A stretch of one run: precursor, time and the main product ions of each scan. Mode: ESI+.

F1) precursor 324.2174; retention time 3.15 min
1) 149.0216  432
2) 205.0839  193
3) 279.1584  390
4) 289.1628  48
5) 306.1753  18
6) 307.1714  18
7) 307.2466  40
8) 324.2211  1000

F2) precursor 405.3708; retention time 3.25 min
1) 307.2593  28
2) 321.2768  57
3) 323.2251  602
4) 345.2195  123
5) 364.0758  31
6) 364.2526  48
7) 405.3733  1000

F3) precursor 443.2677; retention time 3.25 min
1) 309.2110  592
2) 323.2265  1000
3) 383.2491  300
4) 443.2661  839

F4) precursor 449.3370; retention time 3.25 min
1) 59.0623  343
2) 104.9919  94
3) 315.2262  79
4) 367.2821  874
5) 389.2621  300
6) 431.4040  45
7) 449.3414  1000

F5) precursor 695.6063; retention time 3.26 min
1) 350.3018  48
2) 351.3086  1000
3) 580.5411  128
4) 635.4708  87
5) 695.5985  372

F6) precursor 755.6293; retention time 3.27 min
1) 59.0623  40
2) 59.0751  7
3) 329.2435  86
4) 357.1385  12
5) 367.2839  15
6) 411.2485  166
7) 449.3668  25
8) 572.4512  15
9) 657.4384  12
10) 695.3319  13
11) 695.4698  18
12) 695.5040  17
13) 695.5385  34
14) 738.4501  9
15) 755.6317  1000

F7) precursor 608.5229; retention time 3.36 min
1) 279.2317  66
2) 313.1449  49
3) 555.4675  71
4) 573.4875  1000
5) 591.4955  483

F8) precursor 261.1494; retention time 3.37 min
1) 98.9769  1000
2) 99.9779  278
3) 140.0023  219
4) 140.9585  94
5) 141.0113  188
6) 159.0027  333
7) 159.0309  267
8) 160.0054  67
9) 160.0393  67
10) 160.0473  100
11) 201.0691  319
12) 220.0913  235
13) 226.1526  119

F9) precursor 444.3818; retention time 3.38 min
1) 59.0615  417
2) 95.0856  23
3) 185.1123  95
4) 241.2137  25
5) 323.2235  108
6) 324.2284  155
7) 324.2485  43
8) 325.3173  94
9) 363.3583  30
10) 377.3498  124
11) 381.3750  203
12) 395.3242  32
13) 409.3429  32
14) 409.3739  78
15) 427.2900  49
16) 427.3548  25
17) 427.3794  107
18) 444.3853  1000

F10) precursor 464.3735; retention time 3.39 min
1) 59.0624  20
2) 74.0968  491
3) 165.0542  22
4) 177.0960  23
5) 207.0370  56
6) 223.0610  165
7) 297.2802  30
8) 341.0263  24
9) 405.2078  26
10) 429.0947  93
11) 429.3420  36
12) 429.3698  27
13) 446.3658  73
14) 447.1026  50
15) 447.1281  50
16) 447.3432  64
17) 464.3757  1000

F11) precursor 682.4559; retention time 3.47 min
1) 59.0609  88
2) 119.0869  127
3) 235.1515  57
4) 237.1612  69
5) 279.1233  56
6) 307.1173  129
7) 411.1866  76
8) 441.1891  142
9) 529.2686  69
10) 531.2593  188
11) 531.2794  300
12) 545.2552  175
13) 637.2943  57
14) 637.3432  1000
15) 665.3419  579
16) 665.3794  126
17) 680.2095  59
18) 682.4515  822

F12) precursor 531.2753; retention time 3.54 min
1) 119.0852  323
2) 133.0637  72
3) 235.1473  16
4) 243.0975  20
5) 263.1274  47
6) 307.1193  38
7) 397.2009  72
8) 411.1811  63
9) 531.2756  1000

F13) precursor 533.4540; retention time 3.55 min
1) 109.1103  15
2) 119.0849  58
3) 120.0900  19
4) 143.1156  21
5) 143.1521  28
6) 143.1607  15
7) 265.2135  19
8) 377.3405  12
9) 397.2038  23
10) 413.1820  16
11) 473.2794  14
12) 479.4187  14
13) 497.4406  102
14) 515.4350  32
15) 515.4541  37
16) 515.4808  15
17) 516.2159  12
18) 533.4589  1000

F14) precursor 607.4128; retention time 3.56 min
1) 59.0623  48
2) 165.0900  104
3) 184.0749  10
4) 205.1239  8
5) 217.1076  10
6) 301.1422  24
7) 413.2615  7
8) 429.3760  62
9) 489.2480  6
10) 571.5036  6
11) 572.4504  42
12) 589.4291  9
13) 589.4793  15
14) 589.5389  24
15) 590.3645  9
16) 590.4752  9
17) 607.4124  1000

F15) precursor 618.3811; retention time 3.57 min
1) 88.1131  146
2) 282.2477  7
3) 337.2300  27
4) 338.2436  9
5) 339.2429  18
6) 340.2527  8
7) 340.2688  8
8) 441.3133  21
9) 455.3217  8
10) 455.3533  14
11) 477.3676  11
12) 531.2828  39
13) 558.1519  9
14) 601.4016  19
15) 601.5245  14
16) 609.9307  10
17) 616.4016  7
18) 618.3814  1000

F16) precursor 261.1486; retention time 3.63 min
1) 59.0632  76
2) 98.9756  1000
3) 99.9795  323
4) 139.9994  249
5) 141.0018  196
6) 141.0409  89
7) 158.9933  194
8) 159.0294  296
9) 160.0012  192
10) 160.0354  206
11) 180.9783  43
12) 200.0621  70
13) 201.0621  122
14) 201.0929  64
15) 202.1009  51
16) 220.0602  87
17) 226.1864  139
18) 243.2143  42

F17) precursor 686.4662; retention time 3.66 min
1) 149.0218  239
2) 167.0331  62
3) 205.0853  75
4) 279.1591  317
5) 391.2833  1000
6) 686.4698  216

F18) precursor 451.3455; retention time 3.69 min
1) 59.0620  233
2) 60.0601  11
3) 60.0673  31
4) 60.0829  27
5) 173.0754  33
6) 301.1330  10
7) 365.3308  20
8) 415.4110  10
9) 416.3708  16
10) 419.3337  12
11) 419.3700  10
12) 433.3459  28
13) 433.3696  48
14) 434.3773  30
15) 451.3498  1000

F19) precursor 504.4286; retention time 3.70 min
1) 59.0620  47
2) 133.0652  43
3) 149.0207  135
4) 165.0926  114
5) 313.2688  91
6) 327.2795  63
7) 391.2691  51
8) 391.2881  152
9) 428.3629  1000
10) 446.3761  608
11) 469.3559  368
12) 487.2971  42
13) 487.3721  46
14) 487.3999  58
15) 504.4263  1000

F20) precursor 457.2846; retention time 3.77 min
1) 88.1112  42
2) 173.0389  88
3) 285.1701  68
4) 289.1062  51
5) 303.2263  85
6) 323.2274  276
7) 337.2482  194
8) 345.1534  162
9) 397.2589  116
10) 397.2910  504
11) 401.2249  705
12) 415.2811  41
13) 416.2870  58
14) 422.3693  42
15) 439.3799  60
16) 440.2664  64
17) 440.3913  38
18) 457.2835  1000

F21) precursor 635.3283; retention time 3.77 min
1) 59.0633  9
2) 163.1126  15
3) 219.1763  29
4) 223.0547  9
5) 241.1921  9
6) 271.2034  18
7) 279.1172  13
8) 335.1794  12
9) 361.0976  20
10) 467.1409  56
11) 523.2018  127
12) 579.2632  179
13) 635.3239  1000

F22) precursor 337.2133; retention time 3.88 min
1) 59.0626  1000
2) 302.2907  45
3) 320.3009  148
4) 337.2149  406

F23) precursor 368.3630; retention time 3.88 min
1) 59.0615  76
2) 59.0712  87
3) 71.0895  85
4) 88.1121  1000
5) 89.1152  284
6) 90.1159  60
7) 323.3096  204
8) 350.3453  94
9) 351.2275  118
10) 351.2520  283
11) 351.3329  484
12) 368.3622  812

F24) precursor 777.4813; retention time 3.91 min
1) 163.1118  35
2) 179.1062  61
3) 219.1751  327
4) 306.1040  30
5) 468.2230  51
6) 524.2737  135
7) 536.2095  15
8) 592.2650  58
9) 630.3157  27
10) 648.3371  297
11) 686.3851  93
12) 695.3879  25
13) 704.3874  147
14) 717.3647  38
15) 742.4341  21
16) 742.4583  34
17) 759.5326  17
18) 777.4854  1000

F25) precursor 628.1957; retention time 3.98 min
1) 223.0624  196
2) 266.9983  147
3) 281.0518  152
4) 297.0834  62
5) 341.0171  132
6) 355.0681  814
7) 371.1002  1000
8) 429.0901  125
9) 445.1225  266
10) 593.1601  56
11) 611.1697  71
12) 628.1955  762

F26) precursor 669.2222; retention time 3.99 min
1) 59.0630  150
2) 219.1731  352
3) 279.0943  51
4) 279.1852  15
5) 391.3020  24
6) 413.2573  18
7) 413.2788  25
8) 587.1934  29
9) 596.3450  22
10) 596.3627  38
11) 596.3790  15
12) 609.3349  37
13) 609.3959  22
14) 609.4586  22
15) 611.3468  30
16) 637.3938  15
17) 669.2256  1000

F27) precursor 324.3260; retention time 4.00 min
1) 86.0945  23
2) 149.0230  323
3) 205.0849  106
4) 253.2185  13
5) 279.0846  17
6) 279.1592  234
7) 289.1809  24
8) 324.3268  1000

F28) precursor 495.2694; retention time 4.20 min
1) 413.2668  1000
2) 495.2733  227

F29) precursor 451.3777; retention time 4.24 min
1) 59.0620  578
2) 60.0654  92
3) 60.0812  57
4) 102.1294  68
5) 135.1158  98
6) 149.0236  56
7) 153.1250  184
8) 173.0753  85
9) 281.2458  211
10) 299.2538  55
11) 351.2706  85
12) 391.1696  39
13) 391.2562  39
14) 393.2884  39
15) 415.3864  40
16) 419.3459  33
17) 433.3996  108
18) 451.3736  1000

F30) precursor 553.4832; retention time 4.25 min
1) 59.0626  51
2) 385.2699  83
3) 386.2779  230
4) 433.2605  430
5) 471.3431  57
6) 477.2395  67
7) 489.4740  454
8) 493.3373  49
9) 495.2449  163
10) 499.4504  41
11) 500.4286  49
12) 517.4619  545
13) 518.4699  347
14) 535.4619  224
15) 535.4830  88
16) 536.4491  81
17) 536.4859  61
18) 553.4843  1000

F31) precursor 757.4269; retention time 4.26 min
1) 59.0614  220
2) 184.0760  494
3) 219.1677  132
4) 367.1947  470
5) 367.2330  242
6) 367.2540  299
7) 413.2603  189
8) 413.2805  143
9) 465.2876  400
10) 539.3104  448
11) 565.3142  212
12) 653.3754  475
13) 653.4290  228
14) 697.2485  176
15) 697.3603  334
16) 697.4149  1000
17) 713.2446  357
18) 727.5650  180

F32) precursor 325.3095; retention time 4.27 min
1) 57.0720  83
2) 69.0709  203
3) 88.1122  424
4) 109.0994  87
5) 125.0984  150
6) 149.0230  788
7) 150.0261  498
8) 205.0858  157
9) 206.0889  360
10) 221.0176  85
11) 242.1877  208
12) 265.0376  109
13) 267.1508  82
14) 279.1660  132
15) 280.1631  1000
16) 284.1651  169
17) 289.2897  98
18) 307.2957  184

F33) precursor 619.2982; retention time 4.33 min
1) 117.0104  18
2) 305.0989  5
3) 339.2540  14
4) 361.1587  11
5) 417.2223  7
6) 507.1624  9
7) 533.2187  13
8) 563.2315  29
9) 589.2818  112
10) 601.4854  6
11) 619.2950  1000

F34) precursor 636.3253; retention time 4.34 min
1) 589.2845  89
2) 619.2930  1000
3) 636.3224  158

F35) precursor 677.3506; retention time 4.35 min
1) 59.0620  65
2) 101.1108  15
3) 184.0785  10
4) 319.1900  8
5) 397.2863  9
6) 579.5314  25
7) 579.5505  13
8) 614.9614  13
9) 615.0927  8
10) 616.1801  22
11) 617.1738  150
12) 617.2666  26
13) 617.3543  19
14) 617.3792  27
15) 617.4372  89
16) 619.4028  40
17) 641.4222  15
18) 677.3463  1000

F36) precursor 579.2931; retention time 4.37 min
1) 301.1411  1000
2) 543.4811  82
3) 544.4854  48
4) 561.4878  123
5) 562.4913  142
6) 579.2949  200

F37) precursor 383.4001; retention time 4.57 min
1) 301.1417  1000
2) 309.3123  44
3) 383.3991  498

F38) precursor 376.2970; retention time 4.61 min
1) 88.1177  50
2) 151.0964  33
3) 256.9635  129
4) 267.2657  117
5) 285.2794  60
6) 341.3071  563
7) 359.1933  51
8) 359.3116  385
9) 376.2943  1000

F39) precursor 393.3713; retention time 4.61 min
1) 71.0866  45
2) 109.1003  313
3) 149.0221  983
4) 150.0251  1000
5) 151.0282  584
6) 167.0335  146
7) 168.0391  125
8) 169.0363  130
9) 263.1529  42
10) 280.1658  126
11) 281.1615  139
12) 393.3742  391

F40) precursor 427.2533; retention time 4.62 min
1) 88.1141  17
2) 105.0264  19
3) 164.9852  83
4) 179.0014  187
5) 180.9879  16
6) 192.9814  10
7) 194.9629  10
8) 194.9909  47
9) 247.0711  114
10) 261.0801  42
11) 263.0582  26
12) 322.9788  10
13) 324.3322  10
14) 329.1502  37
15) 383.1848  11
16) 410.3642  11
17) 410.4103  34
18) 427.2528  1000

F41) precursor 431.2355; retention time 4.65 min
1) 91.0522  36
2) 111.1052  15
3) 119.0515  33
4) 129.0576  40
5) 153.1347  35
6) 159.0225  64
7) 161.0950  123
8) 215.0789  122
9) 215.1060  14
10) 225.0748  21
11) 271.1418  70
12) 301.1483  49
13) 348.9935  35
14) 349.0858  35
15) 413.3186  57
16) 413.3401  29
17) 413.4119  10
18) 431.2339  1000

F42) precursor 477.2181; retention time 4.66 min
1) 215.1429  82
2) 223.0512  131
3) 271.2050  163
4) 279.1147  244
5) 305.0347  132
6) 335.1783  494
7) 361.0962  350
8) 417.1596  1000
9) 477.2175  80

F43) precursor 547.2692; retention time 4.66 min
1) 59.0617  84
2) 74.0936  9
3) 74.1057  9
4) 133.0817  18
5) 157.0977  13
6) 404.2414  77
7) 413.2634  31
8) 487.2065  23
9) 487.4091  23
10) 502.9569  34
11) 529.4067  70
12) 530.3871  91
13) 547.2670  1000

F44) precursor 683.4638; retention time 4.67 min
1) 510.1891  75
2) 511.1934  111
3) 567.2565  112
4) 622.3121  186
5) 623.3183  1000
6) 683.4609  572

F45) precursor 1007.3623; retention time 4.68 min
1) 387.2359  13
2) 387.3509  19
3) 621.3176  38
4) 622.3198  14
5) 643.2701  13
6) 643.2966  63
7) 895.2434  189
8) 945.2516  17
9) 945.2989  31
10) 945.3461  21
11) 947.2271  35
12) 947.3669  21
13) 947.5332  21
14) 951.2576  17
15) 951.2889  69
16) 951.3386  19
17) 977.0450  25
18) 1007.3598  1000

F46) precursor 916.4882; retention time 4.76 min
1) 509.1834  49
2) 565.2497  115
3) 621.3122  1000
4) 638.3385  449
5) 916.4887  108

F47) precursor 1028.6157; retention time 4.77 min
1) 509.1832  41
2) 565.2483  82
3) 621.3123  1000
4) 638.3378  496
5) 1028.6184  201

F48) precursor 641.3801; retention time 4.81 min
1) 511.1920  98
2) 512.1964  136
3) 567.2570  49
4) 568.2579  145
5) 623.3179  76
6) 624.3218  1000

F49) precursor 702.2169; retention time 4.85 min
1) 184.0711  17
2) 223.0632  79
3) 266.9977  52
4) 281.0526  86
5) 297.0854  60
6) 315.0995  23
7) 341.0184  152
8) 355.0706  351
9) 371.1038  411
10) 429.0870  275
11) 445.1227  278
12) 503.1151  22
13) 643.2956  171
14) 644.2993  373
15) 667.1799  133
16) 685.1742  24
17) 702.2165  1000

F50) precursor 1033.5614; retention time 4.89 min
1) 413.2666  435
2) 643.2941  510
3) 1033.5746  1000

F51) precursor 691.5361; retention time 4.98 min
1) 184.0724  117
2) 301.1398  335
3) 413.2661  1000
4) 691.5385  527

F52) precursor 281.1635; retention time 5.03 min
1) 122.0312  47
2) 149.0234  508
3) 150.0264  592
4) 151.0281  1000
5) 206.0882  85
6) 207.0917  182
7) 281.1647  270

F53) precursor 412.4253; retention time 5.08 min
1) 59.0620  596
2) 88.1134  56
3) 100.1151  48
4) 111.1088  25
5) 189.0158  32
6) 297.2909  80
7) 362.3485  33
8) 363.3263  85
9) 371.1845  34
10) 377.3913  68
11) 393.9697  81
12) 395.3619  172
13) 395.3911  609
14) 412.4287  1000

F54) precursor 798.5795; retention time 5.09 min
1) 149.0219  121
2) 167.0309  44
3) 184.0726  67
4) 279.1591  100
5) 391.2834  1000

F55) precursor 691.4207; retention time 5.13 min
1) 301.1397  308
2) 413.2655  1000
3) 691.4108  533

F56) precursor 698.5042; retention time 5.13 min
1) 514.4637  99
2) 515.4637  549
3) 638.4501  140
4) 639.4552  1000

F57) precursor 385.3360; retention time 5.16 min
1) 59.0624  497
2) 60.0436  41
3) 111.0438  361
4) 213.1769  154
5) 221.1122  118
6) 236.9915  122
7) 255.0170  42
8) 303.1491  321
9) 324.3301  71
10) 355.7265  483
11) 355.7445  348
12) 364.7323  1000
13) 367.3276  152
14) 367.3436  227
15) 368.3585  152
16) 368.3944  278

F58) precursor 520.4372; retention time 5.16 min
1) 88.1124  427
2) 102.1289  25
3) 102.1370  25
4) 130.1091  28
5) 130.1631  37
6) 133.0855  28
7) 184.0754  82
8) 371.1111  47
9) 386.3000  48
10) 479.0911  35
11) 485.3160  53
12) 503.2879  18
13) 503.2986  73
14) 503.3144  245
15) 520.4404  1000

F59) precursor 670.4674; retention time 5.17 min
1) 119.0857  148
2) 239.2348  107
3) 367.2917  40
4) 385.2972  394
5) 501.3596  236
6) 519.3644  693
7) 635.5126  57
8) 653.4437  1000
9) 653.5118  58
10) 670.4728  949

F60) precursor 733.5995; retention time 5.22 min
1) 184.0729  228
2) 675.5441  1000
3) 733.5934  253

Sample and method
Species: Homo sapiens
Run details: material: serum; method: positive mode QTOF; clinical group: fatty liver disease (NAFLD); treatment: subcutaneous leptin; time: 1 month
Data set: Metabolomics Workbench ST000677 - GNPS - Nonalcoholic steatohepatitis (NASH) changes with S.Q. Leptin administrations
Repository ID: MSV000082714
